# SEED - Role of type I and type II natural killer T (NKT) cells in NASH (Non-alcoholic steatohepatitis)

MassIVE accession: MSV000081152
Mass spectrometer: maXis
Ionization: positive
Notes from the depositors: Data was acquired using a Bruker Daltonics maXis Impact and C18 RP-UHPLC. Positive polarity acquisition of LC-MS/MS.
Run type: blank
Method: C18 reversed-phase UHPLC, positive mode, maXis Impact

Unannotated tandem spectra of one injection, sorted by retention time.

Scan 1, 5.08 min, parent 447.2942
strong (>30%): 447.2936 445.2762

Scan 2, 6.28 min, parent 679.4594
strong (>30%): 679.4601
weak (<5%): 456.8299

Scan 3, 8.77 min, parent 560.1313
strong (>30%): 560.1324
medium (5-30%): 358.0650 357.0702 287.0085 223.0629 356.0733 225.0624

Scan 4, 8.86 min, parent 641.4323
strong (>30%): 641.4360
weak (<5%): 283.2585 312.3032

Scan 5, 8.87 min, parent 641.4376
strong (>30%): 641.4389
medium (5-30%): 640.4321

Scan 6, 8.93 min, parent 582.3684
strong (>30%): 582.3665
medium (5-30%): 87.0454 559.3643 560.3649

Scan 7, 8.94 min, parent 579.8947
strong (>30%): 87.0459 559.8640 559.3604
medium (5-30%): 577.3869

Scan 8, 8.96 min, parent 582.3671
strong (>30%): 582.3692
medium (5-30%): 87.0456
weak (<5%): 559.3701

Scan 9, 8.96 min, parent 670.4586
strong (>30%): 670.4590
weak (<5%): 175.1334 507.9429

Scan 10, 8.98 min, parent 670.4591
strong (>30%): 670.4589
weak (<5%): 117.0906 175.1328 233.1767 311.2966

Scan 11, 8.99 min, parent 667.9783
strong (>30%): 311.2987 117.0879 666.4242 175.1319

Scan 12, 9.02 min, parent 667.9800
strong (>30%): 665.4618

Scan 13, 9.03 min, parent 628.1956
strong (>30%): 355.0693 223.0627 299.0611 285.0093 356.0700
medium (5-30%): 225.0435 371.1010 359.0281 357.0678 281.0503 266.9987 224.0633 300.0616 73.0487 341.0166 297.0825 149.0445 372.1015 286.0101 429.0865 167.0547 360.0280 207.0315
weak (<5%): 282.0512 301.0589 430.0880 267.9982 287.0075

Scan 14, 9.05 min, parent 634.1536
strong (>30%): 634.1507 358.0681 357.0682 356.0688 300.0616
medium (5-30%): 223.0625 225.0578 355.0733 301.0590 373.0999 631.4323 374.0984 287.0096 299.0658 286.0099 283.0494 224.0641 359.0670 285.0078 361.0260 362.0336 227.0400 302.0633 268.9968 371.1025 375.0912 226.0518 282.0514

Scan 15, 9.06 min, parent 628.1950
strong (>30%): 355.0697 223.0629 299.0616 356.0696 285.0091
medium (5-30%): 371.1010 359.0299 225.0428 357.0694 266.9976 281.0498 300.0625 224.0635 341.0170 73.0485 429.0887 372.1009 297.0815 149.0448 360.0287 286.0083 207.0315 282.0511 287.0043 373.0974 226.0427
weak (<5%): 167.0562 361.0250

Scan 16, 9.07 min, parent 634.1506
strong (>30%): 634.1500 357.0688 358.0697 356.0728 631.4453
medium (5-30%): 355.0681 223.0632 301.0609 225.0621 285.0057 224.0633 302.0598 373.1014 281.0518 300.0692 283.0498 286.0094 361.0234 268.9974 287.0104 227.0365 299.0611 282.0512 372.1080 226.0627 374.0984 359.0659 362.0306

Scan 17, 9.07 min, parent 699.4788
strong (>30%): 699.4794
weak (<5%): 175.1313 355.0695

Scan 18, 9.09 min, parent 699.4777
strong (>30%): 699.4792
weak (<5%): 117.0908 311.2950 697.4105 223.0585 81.0323

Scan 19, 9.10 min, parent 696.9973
strong (>30%): 117.0921 693.4551 175.1297 694.4658 186.1205

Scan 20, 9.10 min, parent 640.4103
strong (>30%): 640.4112
medium (5-30%): 87.0445
weak (<5%): 617.4114 618.4094 617.9122 399.2369

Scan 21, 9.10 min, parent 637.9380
strong (>30%): 87.0456 635.1466 617.4093 636.1450 203.1293 591.3777 635.4122

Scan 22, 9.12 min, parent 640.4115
strong (>30%): 640.4097
medium (5-30%): 617.4084 87.0448 617.9089
weak (<5%): 618.4162 203.1300 283.2641 145.0843 618.9228 359.2005 311.2938 81.0326

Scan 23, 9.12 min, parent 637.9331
strong (>30%): 87.0451 617.4095 635.1530 617.9067 203.1271
medium (5-30%): 635.4197 117.0915 636.1423 309.2871 261.1772 399.2410

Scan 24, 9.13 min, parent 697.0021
strong (>30%): 117.0903 233.1768 313.2018

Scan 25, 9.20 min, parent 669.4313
strong (>30%): 669.4323
medium (5-30%): 87.0447 646.4361
weak (<5%): 646.9330 203.1307

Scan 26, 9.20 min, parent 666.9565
strong (>30%): 87.0449 646.4265 646.9321
medium (5-30%): 203.1245 663.4527 457.2778

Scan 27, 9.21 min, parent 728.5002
strong (>30%): 728.5004
weak (<5%): 175.1323

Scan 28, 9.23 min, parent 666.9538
strong (>30%): 87.0454 646.9334 646.4343
medium (5-30%): 203.1311 475.2804 663.4355 145.0852

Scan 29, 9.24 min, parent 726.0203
strong (>30%): 117.0908

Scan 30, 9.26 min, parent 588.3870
strong (>30%): 588.3871
medium (5-30%): 157.1215 565.3829 80.9493

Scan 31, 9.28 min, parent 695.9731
strong (>30%): 87.0449 203.1255
medium (5-30%): 692.4584 675.9526 675.4431 341.1911

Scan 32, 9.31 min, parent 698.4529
strong (>30%): 698.4531
medium (5-30%): 355.0700 87.0451 299.0610 675.4495
weak (<5%): 359.0296 285.0105 223.0618 356.0727 341.0136 371.1022 203.1264 281.0494 429.0926 225.0418 200.1212 266.9985 359.2143 475.2903 675.9625 297.0783 115.0721 147.0653

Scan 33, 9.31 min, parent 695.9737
strong (>30%): 87.0443 675.4493 203.1284
medium (5-30%): 675.9551 117.0910 475.2946

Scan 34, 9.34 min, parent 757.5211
strong (>30%): 757.5209
weak (<5%): 233.1717 186.1254 175.1313

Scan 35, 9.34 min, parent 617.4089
strong (>30%): 617.4079
medium (5-30%): 615.5806 540.0059 594.3997 558.0160 157.1215 477.9849 393.9674 455.9807 594.9016 413.9757
weak (<5%): 208.9635 351.9538

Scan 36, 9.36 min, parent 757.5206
strong (>30%): 757.5209
weak (<5%): 175.1308 233.1738 117.0918 99.0800

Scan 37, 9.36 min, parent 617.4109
strong (>30%): 617.4099
medium (5-30%): 540.0073 615.5842 477.9858 558.0129 157.1201 393.9747 475.9961 455.9879 615.4793
weak (<5%): 615.5299

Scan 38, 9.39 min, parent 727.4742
strong (>30%): 727.4729
medium (5-30%): 87.0448 704.4741 725.4849 725.1453
weak (<5%): 724.8152 725.8251 704.9803 184.8881 203.1289

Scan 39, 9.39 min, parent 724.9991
strong (>30%): 87.0448 704.4659
medium (5-30%): 704.9740 203.1277 417.2490 705.4774 200.1158

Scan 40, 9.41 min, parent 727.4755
strong (>30%): 727.4750
medium (5-30%): 87.0451
weak (<5%): 704.9774 203.1279 704.4765 725.1536 725.8470 705.4781 724.8215 145.0851 725.4904

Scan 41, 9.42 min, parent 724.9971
strong (>30%): 87.0457 203.1280
medium (5-30%): 704.9734 704.4780 724.9989 705.4728 229.1469 101.0994 88.0490

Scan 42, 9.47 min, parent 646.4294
strong (>30%): 646.4312
medium (5-30%): 157.1217
weak (<5%): 623.4254

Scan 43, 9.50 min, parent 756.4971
strong (>30%): 756.4962
medium (5-30%): 87.0464
weak (<5%): 203.1286 261.1699 734.0024 200.1211

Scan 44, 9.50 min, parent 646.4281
strong (>30%): 646.4308
medium (5-30%): 158.9629 157.1230 623.9398

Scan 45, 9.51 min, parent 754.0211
strong (>30%): 87.0446
medium (5-30%): 203.1259 175.1297 734.5001 200.1201 733.4981 204.1259 145.0838

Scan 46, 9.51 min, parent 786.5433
strong (>30%): 786.5452
medium (5-30%): 756.4948 117.0916
weak (<5%): 782.8666 756.9981 226.9506

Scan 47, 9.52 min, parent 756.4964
strong (>30%): 756.4964
medium (5-30%): 87.0440
weak (<5%): 203.1274 733.4951 733.9943 200.1205 417.2477 145.0874 476.2915 734.4938 261.1733

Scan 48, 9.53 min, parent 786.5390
strong (>30%): 786.5443
medium (5-30%): 216.9253
weak (<5%): 756.4947 784.5380

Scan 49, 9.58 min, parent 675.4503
strong (>30%): 675.4526
medium (5-30%): 158.9633

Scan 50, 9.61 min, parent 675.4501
strong (>30%): 675.4505
medium (5-30%): 652.4473 157.1242 115.0754

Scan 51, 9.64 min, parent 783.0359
strong (>30%): 87.0451 781.1890 203.1313
medium (5-30%): 762.5068 779.5200 261.1684 763.5191 300.0577 157.1215 780.5105
